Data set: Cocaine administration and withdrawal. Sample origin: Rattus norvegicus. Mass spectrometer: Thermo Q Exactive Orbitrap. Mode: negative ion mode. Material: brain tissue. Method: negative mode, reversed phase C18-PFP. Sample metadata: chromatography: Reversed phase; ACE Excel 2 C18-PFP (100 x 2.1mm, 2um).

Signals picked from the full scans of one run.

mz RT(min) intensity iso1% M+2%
555.0 5.32 7.8e5 40 -
322.8 5.32 3.2e5 - -
655.7 5.32 1.4e5 - -
346.5 5.32 8.3e4 - -
295.2 5.32 5.2e4 - -
939.3 5.32 4.9e4 - -
530.9 5.33 1.9e6 - -
265.3 5.33 2.7e5 8 -
609.9 5.33 1.9e5 18 -
506.2 5.34 3.2e6 - -
325.3 5.34 7.8e5 15 -
529.2 5.34 2.3e5 - -
518.8 5.34 8.1e4 - -
810.5 5.34 7.8e4 35 -
351.2 5.34 7.1e4 - -
687.0 5.34 5.8e4 - -
271.3 5.34 4.6e4 - -
253.2 5.34 9.4e7 18 2
506.9 5.34 1.5e7 27 6
505.9 5.34 1.8e6 - -
619.3 5.34 1.8e6 40 -
298.8 5.34 9.6e5 - -
520.3 5.34 3.0e5 42 -
365.4 5.34 2.4e5 - -
287.2 5.34 9.0e4 - -
684.3 5.34 8.7e4 - -
612.3 5.34 5.3e4 - -
728.4 5.34 5.3e4 - -
857.6 5.34 5.0e4 69 -
409.2 5.34 5.0e4 - -
833.4 5.34 4.9e4 - -
120.9 5.34 4.9e4 - -
921.1 5.34 4.7e4 - -
641.3 5.34 4.5e4 - -
494.9 5.35 6.7e5 - -
943.4 5.35 1.1e5 - -
873.5 5.35 4.8e4 - -
241.2 5.36 5.7e6 17 -
595.3 5.36 3.1e6 24 -
876.3 5.36 7.1e4 - -
